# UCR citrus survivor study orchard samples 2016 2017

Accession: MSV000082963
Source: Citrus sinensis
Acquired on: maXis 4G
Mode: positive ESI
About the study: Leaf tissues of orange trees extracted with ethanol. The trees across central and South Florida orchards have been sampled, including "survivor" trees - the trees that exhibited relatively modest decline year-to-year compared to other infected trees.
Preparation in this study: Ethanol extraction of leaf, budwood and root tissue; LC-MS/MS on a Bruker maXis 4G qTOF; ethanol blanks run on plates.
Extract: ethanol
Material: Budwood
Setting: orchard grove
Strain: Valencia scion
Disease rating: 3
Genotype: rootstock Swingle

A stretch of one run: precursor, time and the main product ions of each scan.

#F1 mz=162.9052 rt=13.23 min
117.9824 | 10000; 88.0417 | 7801; 148.0880 | 6585; 141.0576 | 5121; 119.9738 | 4390; 116.9703 | 3901; 121.0737 | 3901

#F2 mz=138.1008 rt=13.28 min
138.1020 | 10000; 116.9709 | 6572; 133.9666 | 1307; 117.9624 | 1021; 111.0836 | 857

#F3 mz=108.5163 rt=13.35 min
97.0090 | 10000

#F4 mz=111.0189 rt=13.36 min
97.0085 | 10000; 106.0139 | 5737; 109.0189 | 3413; 111.0173 | 2705; 88.0038 | 2087; 78.9979 | 1488; 107.0116 | 1252; 98.0060 | 1089; 101.0068 | 762; 108.9603 | 635; 106.1081 | 472; 80.0681 | 454; 79.9955 | 290; 108.9127 | 272

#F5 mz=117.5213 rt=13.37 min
76.0368 | 10000

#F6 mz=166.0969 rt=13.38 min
166.0952 | 10000; 124.0857 | 6665; 125.0788 | 2798; 124.0152 | 1440; 83.0580 | 1399; 124.0344 | 947; 95.0597 | 823; 119.0571 | 823

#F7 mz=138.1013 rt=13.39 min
138.0997 | 10000; 97.0740 | 1735; 96.0706 | 1278; 110.0704 | 822; 121.0738 | 776

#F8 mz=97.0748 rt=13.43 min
97.0760 | 10000; 96.0636 | 861

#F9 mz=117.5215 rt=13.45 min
85.0403 | 10000; 76.9319 | 8844; 94.9188 | 4616

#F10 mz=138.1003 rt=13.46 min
138.1010 | 10000; 115.9612 | 1214; 116.9703 | 1000; 80.9438 | 893; 120.0415 | 822; 120.9578 | 786; 121.0729 | 643; 81.0566 | 571

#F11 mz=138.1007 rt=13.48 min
138.1015 | 10000; 96.0800 | 1611; 82.0650 | 1107; 116.9671 | 973; 111.0891 | 839; 95.0635 | 806

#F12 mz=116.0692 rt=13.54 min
116.0680 | 10000; 110.9591 | 994; 102.9409 | 789; 74.9348 | 731; 92.9438 | 731

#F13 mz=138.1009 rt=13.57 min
138.1004 | 10000; 110.0136 | 784; 80.9464 | 750; 114.9947 | 681; 109.0793 | 648; 116.9687 | 648; 96.0833 | 511; 78.9324 | 375

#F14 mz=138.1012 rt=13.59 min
138.0992 | 10000; 109.0670 | 942; 96.0781 | 833; 118.9473 | 725; 110.0969 | 688; 111.0539 | 543

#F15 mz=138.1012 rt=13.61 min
138.1004 | 10000; 136.1357 | 1383; 129.9509 | 447

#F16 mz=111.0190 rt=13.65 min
106.0134 | 10000; 97.0089 | 7617; 88.0038 | 5494; 98.0050 | 2436; 108.0076 | 1501; 79.9967 | 1473; 109.0174 | 1473; 111.0180 | 1076; 101.0125 | 850; 88.1053 | 821; 107.0127 | 793; 97.0602 | 340

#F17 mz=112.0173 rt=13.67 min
97.0092 | 10000; 106.0142 | 8379; 88.0038 | 6655; 98.0064 | 5562; 112.0147 | 3047; 109.0146 | 2384; 100.0128 | 2152; 89.0011 | 2020; 107.0122 | 1622; 110.0132 | 1324; 105.9923 | 1292; 99.0028 | 1060

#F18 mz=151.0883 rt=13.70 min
151.0869 | 10000; 124.0867 | 2417; 120.0283 | 1516; 123.0937 | 1232; 125.0712 | 1185; 133.0732 | 1137; 82.9449 | 1042; 109.0759 | 995; 108.0804 | 948; 111.0595 | 900; 136.0977 | 853; 120.0789 | 806; 110.0720 | 663

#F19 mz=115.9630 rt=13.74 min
115.9642 | 10000; 92.9461 | 3453

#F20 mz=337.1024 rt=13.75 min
337.0997 | 10000; 80.9493 | 1587; 308.9352 | 1328; 178.8699 | 1033; 248.8776 | 1033; 180.9192 | 812; 202.8919 | 812; 298.9574 | 812; 335.2212 | 775; 230.8673 | 738; 252.1524 | 738; 209.0753 | 701; 256.8929 | 664; 335.1409 | 627; 226.9497 | 554; 334.9036 | 480

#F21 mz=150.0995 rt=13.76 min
150.0992 | 10000; 80.9462 | 4609; 133.9292 | 1605; 95.0577 | 1358; 82.9398 | 1234; 110.0661 | 1193; 134.0576 | 1111; 90.9747 | 823; 91.0524 | 823; 122.0709 | 782; 126.9670 | 782; 108.0578 | 741

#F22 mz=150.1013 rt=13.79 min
150.0996 | 10000; 82.9427 | 1637; 107.9656 | 1125; 80.9484 | 1023; 138.9583 | 793; 98.8656 | 716; 133.0768 | 716; 124.0862 | 486; 123.0890 | 461; 134.0635 | 461

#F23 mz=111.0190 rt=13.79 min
97.0089 | 10000; 106.0150 | 6237; 98.0099 | 3011; 109.0148 | 2259; 107.0125 | 2043; 88.0028 | 1756; 87.9937 | 1613; 93.0418 | 1111; 90.0009 | 1075; 111.0177 | 932; 83.0616 | 753; 99.9514 | 717; 104.0517 | 466; 88.9986 | 430

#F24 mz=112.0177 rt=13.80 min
106.0121 | 10000; 97.0087 | 6777; 88.0024 | 3591; 89.0014 | 3557; 110.0145 | 2617; 109.0198 | 2517; 98.0084 | 2013; 107.0114 | 1946; 99.0061 | 1846; 100.0111 | 1477; 87.9862 | 1074; 79.9945 | 1006; 86.0468 | 806; 87.9350 | 537

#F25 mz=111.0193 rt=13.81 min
97.0074 | 10000; 106.0129 | 8107; 88.0031 | 4152; 98.0068 | 3720; 111.0202 | 2790; 100.0107 | 2127; 107.0132 | 1960; 109.0174 | 1927; 89.0005 | 1097; 88.0819 | 997; 102.9539 | 797

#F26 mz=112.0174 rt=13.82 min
97.0081 | 10000; 88.0027 | 5078; 106.0142 | 4124; 107.0105 | 3303; 98.0064 | 2771; 100.0089 | 1863; 109.0155 | 1175; 108.0107 | 931; 88.9981 | 687; 110.0181 | 665; 89.0207 | 599

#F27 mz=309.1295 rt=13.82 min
309.1294 | 10000; 82.9449 | 2360; 80.9476 | 1549; 140.9653 | 1267; 260.8325 | 1127; 158.9652 | 1057; 240.8909 | 1057; 238.0296 | 986; 151.0992 | 845; 240.9697 | 845; 268.2895 | 845; 195.0690 | 810; 262.9979 | 810; 284.1042 | 810; 307.1754 | 775; 262.8791 | 739; 156.1042 | 669; 140.9014 | 634

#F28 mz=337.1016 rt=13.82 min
337.1025 | 10000; 90.9769 | 1428; 322.2855 | 1055; 191.9001 | 986; 116.1023 | 952; 242.8582 | 782; 335.2682 | 782; 107.9662 | 748; 117.9552 | 646; 158.9644 | 646; 207.0967 | 646; 258.9213 | 646; 167.9160 | 612; 290.9924 | 612; 217.0350 | 476; 220.9695 | 442

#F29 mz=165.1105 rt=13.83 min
165.1134 | 10000; 148.0883 | 4802; 123.0922 | 2480; 125.0839 | 2008; 124.0862 | 1890; 123.0516 | 1732; 137.1027 | 1260; 132.0665 | 1142; 150.0640 | 1142; 126.0631 | 945; 149.0810 | 827; 130.9700 | 787; 147.0887 | 748; 107.9654 | 591; 141.0737 | 472

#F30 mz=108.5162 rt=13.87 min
108.0844 | 10000

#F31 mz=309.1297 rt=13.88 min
309.1301 | 10000; 140.9009 | 2253; 307.1823 | 1450; 220.0466 | 926; 124.0821 | 864; 184.8844 | 803; 165.0506 | 741; 268.1732 | 741; 127.1470 | 710; 159.0791 | 710; 270.0919 | 710; 243.8475 | 679; 90.9768 | 617; 138.8734 | 617; 307.2234 | 587; 240.8468 | 494; 82.9426 | 370; 190.8927 | 370

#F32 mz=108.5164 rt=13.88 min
106.9742 | 10000

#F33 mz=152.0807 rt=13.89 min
152.0789 | 10000; 123.0899 | 2316; 122.0822 | 1213; 124.0876 | 1030; 96.0770 | 992; 82.0602 | 956; 110.0597 | 809; 126.1031 | 809; 134.0579 | 735; 110.0804 | 698; 109.0428 | 625; 136.0875 | 625; 106.0660 | 588

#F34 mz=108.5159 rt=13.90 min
98.5168 | 10000; 98.5010 | 7749; 106.0052 | 5498; 92.2549 | 5000

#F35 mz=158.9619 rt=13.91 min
90.9749 | 10000; 158.9609 | 1803; 131.0793 | 1147; 133.9749 | 779

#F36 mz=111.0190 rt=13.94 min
97.0090 | 10000; 106.0123 | 5915; 88.0036 | 5000; 109.0194 | 3238; 98.0044 | 2395; 78.9973 | 1690; 111.0187 | 1408; 107.0131 | 1056; 95.9458 | 810

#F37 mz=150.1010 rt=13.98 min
150.0997 | 10000; 133.0771 | 2769; 80.9477 | 2142; 131.0759 | 1697; 133.0996 | 1517; 140.0275 | 1161; 110.0691 | 1071; 135.1318 | 536

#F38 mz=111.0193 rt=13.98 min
97.0089 | 10000; 106.0135 | 7228; 98.0061 | 5116; 88.0053 | 3191; 109.0182 | 1784; 100.9445 | 1220; 94.0653 | 845; 107.8455 | 704

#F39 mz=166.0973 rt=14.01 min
166.0947 | 10000; 123.0862 | 2140; 124.0750 | 1839; 148.0876 | 1638; 125.0825 | 1572; 83.0600 | 1504; 149.0670 | 1438; 126.0640 | 769; 121.0732 | 569; 80.9460 | 535

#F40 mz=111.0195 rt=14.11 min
97.0085 | 10000; 106.0139 | 8984; 109.0174 | 2197; 111.0203 | 2099; 88.0038 | 1934; 98.0086 | 1148; 107.0068 | 1148; 78.9983 | 983; 100.9519 | 918; 101.0121 | 623; 100.0300 | 557; 96.0069 | 492

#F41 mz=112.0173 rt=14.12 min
97.0073 | 10000; 106.0152 | 4631; 88.0034 | 3196; 98.0103 | 3031; 107.0112 | 2213; 96.9887 | 1803; 100.0116 | 1474; 107.9708 | 1393; 110.0125 | 1352; 97.0665 | 942

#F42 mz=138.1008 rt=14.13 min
138.1008 | 10000; 122.0676 | 1166; 122.0864 | 628; 97.0753 | 561; 80.9485 | 426

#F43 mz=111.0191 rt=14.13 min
106.0131 | 10000; 97.0076 | 7250; 88.0038 | 4208; 78.9977 | 2958; 83.9971 | 2167; 111.0156 | 2084; 100.0088 | 1958; 98.0068 | 1875; 107.9822 | 1500; 107.0090 | 1417; 99.0952 | 1292; 109.0178 | 1292; 109.0016 | 958; 89.0016 | 792; 106.0817 | 542

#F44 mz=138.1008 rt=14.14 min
138.1008 | 10000; 112.0756 | 1305; 80.9460 | 1232; 121.0669 | 870; 123.0416 | 761; 123.0885 | 724; 110.0768 | 688; 122.0953 | 688; 116.9686 | 580

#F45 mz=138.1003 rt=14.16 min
138.1028 | 10000; 97.0761 | 1021; 122.0670 | 641; 109.0719 | 594; 98.0771 | 333

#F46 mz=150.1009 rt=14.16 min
150.1027 | 10000; 80.9464 | 3914; 108.0753 | 1305; 82.0640 | 1044; 109.0758 | 913; 117.0557 | 739

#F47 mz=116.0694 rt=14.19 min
116.0716 | 10000; 74.9362 | 528

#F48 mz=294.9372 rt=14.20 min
90.9750 | 10000; 226.9480 | 8027; 158.9621 | 6655; 80.9454 | 1691; 115.9635 | 1197; 231.9519 | 1091; 279.1596 | 1021; 107.9690 | 986; 101.0710 | 951; 118.9478 | 916; 236.0499 | 880; 247.0569 | 880; 252.2640 | 880; 226.8867 | 845; 253.0702 | 810; 87.0893 | 775; 229.7448 | 775; 159.9711 | 739

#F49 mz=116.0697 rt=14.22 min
116.0691 | 10000; 98.0603 | 795; 92.9486 | 548

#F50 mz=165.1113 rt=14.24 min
165.1096 | 10000; 124.0841 | 3076; 148.0844 | 1937; 147.0914 | 1681; 149.0748 | 1510; 83.0599 | 1196; 129.9651 | 883; 135.1071 | 883; 145.9574 | 883; 84.0624 | 826; 125.0663 | 826; 95.0580 | 712; 79.0534 | 598; 119.9744 | 570

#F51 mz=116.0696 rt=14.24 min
116.0695 | 10000; 74.9372 | 809

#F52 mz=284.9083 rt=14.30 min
80.9466 | 10000; 216.9184 | 2827; 261.8932 | 2305; 279.9007 | 2000; 283.2063 | 1870; 161.9635 | 1392; 186.0795 | 1392; 238.1244 | 1218; 117.9742 | 1130; 239.8729 | 1130; 136.9803 | 1087; 245.8777 | 1087; 282.9987 | 1087; 283.2937 | 1044; 82.9415 | 1000; 214.0878 | 956; 214.9914 | 956; 225.1410 | 913

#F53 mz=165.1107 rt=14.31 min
165.1097 | 10000; 124.0822 | 2908; 148.0868 | 1627; 125.0709 | 1200; 84.0802 | 800; 138.1149 | 720; 80.9361 | 613; 83.0626 | 533; 126.1018 | 533; 135.0908 | 480; 119.9779 | 427

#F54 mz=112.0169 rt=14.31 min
97.0100 | 10000; 107.0137 | 5195; 98.0057 | 4078; 106.0117 | 3302; 109.0203 | 1991; 100.0138 | 1894; 88.9979 | 1796; 110.0139 | 1456

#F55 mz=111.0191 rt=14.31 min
97.0083 | 10000; 106.0152 | 4621; 88.0051 | 3865; 89.0011 | 3194; 107.0126 | 2984; 98.0075 | 2605; 100.0614 | 1302; 100.0105 | 883

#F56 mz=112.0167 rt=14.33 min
97.0076 | 10000; 106.0153 | 7242; 89.0004 | 3998; 99.0034 | 3103; 107.0088 | 2896; 104.1164 | 2414; 88.0038 | 1999; 78.9998 | 1930; 96.9729 | 1655

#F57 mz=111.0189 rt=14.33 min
106.0130 | 10000; 97.0078 | 4402; 98.0055 | 3846; 88.0032 | 1699; 107.0144 | 1477; 91.0042 | 947; 100.1224 | 919; 111.0198 | 892; 88.9999 | 668; 107.1173 | 306

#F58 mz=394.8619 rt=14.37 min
226.9489 | 10000; 158.9639 | 4250; 80.9472 | 1224; 352.3753 | 1190; 90.9789 | 1088; 330.9324 | 1088; 136.0501 | 986; 259.8923 | 952; 393.2332 | 919; 244.9825 | 850; 258.8887 | 850; 244.8377 | 816; 376.2529 | 816; 160.9692 | 748; 180.1727 | 748; 310.8354 | 748; 391.2003 | 748; 122.9847 | 714

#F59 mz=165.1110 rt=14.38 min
165.1137 | 10000; 124.0864 | 3977; 116.9701 | 723; 125.0790 | 723; 83.0599 | 674; 108.0385 | 578; 129.9667 | 530; 131.9656 | 506; 145.9646 | 458; 148.0731 | 458; 111.0875 | 434; 115.9601 | 434

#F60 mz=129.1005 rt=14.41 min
129.1003 | 10000; 84.0767 | 2673; 85.0399 | 1106; 85.9650 | 784; 117.9743 | 784; 86.1101 | 692; 116.9645 | 507

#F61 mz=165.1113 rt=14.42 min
165.1111 | 10000; 124.0855 | 6436; 148.0879 | 3037; 125.0740 | 1716; 122.0619 | 1188; 137.1070 | 924; 110.0765 | 891; 104.9357 | 825; 124.1090 | 792; 153.9684 | 792; 119.9694 | 759; 120.0568 | 759; 123.0525 | 759; 111.0875 | 726; 83.0585 | 660; 105.0664 | 627; 118.9609 | 594; 107.0544 | 396

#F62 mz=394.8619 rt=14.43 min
226.9492 | 10000; 90.9741 | 5020; 158.9640 | 3362; 216.9161 | 1204; 242.8530 | 1204; 209.0674 | 1121; 351.9080 | 1079; 372.9670 | 1038; 393.2047 | 1038; 108.9845 | 996; 226.0925 | 996; 393.0017 | 996; 324.7924 | 955; 244.1017 | 913; 80.9441 | 830; 189.0506 | 789; 316.1204 | 789; 120.9848 | 747

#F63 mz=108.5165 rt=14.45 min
108.0774 | 10000; 108.5157 | 2020; 108.9021 | 1718

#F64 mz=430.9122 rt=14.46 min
226.9477 | 10000; 158.9630 | 6455; 90.9742 | 3865; 80.9443 | 2340; 294.9421 | 2340; 362.9730 | 1241; 82.9453 | 1135; 388.7539 | 1099; 267.1227 | 1028; 292.9725 | 1028; 261.1250 | 815; 429.3018 | 780; 135.0021 | 745; 264.8486 | 745; 208.8904 | 709; 360.1753 | 709; 206.8844 | 674; 365.9544 | 674

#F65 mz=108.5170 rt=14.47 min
99.5200 | 10000; 106.0155 | 4857

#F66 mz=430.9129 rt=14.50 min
226.9513 | 10000; 158.9630 | 3247; 90.9737 | 2874; 294.9398 | 2219; 80.9476 | 1378; 272.1501 | 981; 242.8550 | 911; 362.9246 | 864; 263.1128 | 771; 96.9216 | 748; 132.1236 | 677; 91.9770 | 654; 222.9807 | 654; 361.9338 | 631; 123.9398 | 608; 204.0553 | 608; 344.0491 | 608; 158.9413 | 584

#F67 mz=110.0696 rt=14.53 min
110.0700 | 10000; 97.0076 | 1663; 88.0029 | 468; 93.0460 | 348; 100.0125 | 315; 106.0161 | 304

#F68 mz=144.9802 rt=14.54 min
121.9643 | 10000; 144.9805 | 8535; 123.9637 | 1194; 131.9597 | 860

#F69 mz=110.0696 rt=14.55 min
110.0689 | 10000; 97.0082 | 1848; 106.0169 | 875; 88.0027 | 541; 100.0106 | 315; 98.9494 | 197

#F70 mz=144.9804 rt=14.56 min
121.9645 | 10000; 144.9803 | 9087; 123.9629 | 1505; 131.9598 | 1166; 133.9540 | 281

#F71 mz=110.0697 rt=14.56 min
110.0693 | 10000; 106.0148 | 899; 97.0073 | 822; 88.0026 | 770; 86.9976 | 231

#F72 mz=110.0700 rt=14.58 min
110.0697 | 10000; 97.0085 | 1283; 98.0048 | 573; 100.0112 | 494; 87.9995 | 187; 93.0441 | 176; 98.9477 | 125; 98.9302 | 119; 107.0262 | 119; 106.8763 | 62

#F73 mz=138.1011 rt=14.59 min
138.1002 | 10000; 121.0741 | 707; 97.0759 | 354; 125.8541 | 258; 95.0593 | 239; 122.0766 | 229; 121.0490 | 201

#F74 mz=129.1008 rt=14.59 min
129.0996 | 10000; 88.0788 | 1625; 87.0901 | 1533; 85.0385 | 1396; 86.0700 | 938; 88.0954 | 435; 118.9643 | 412
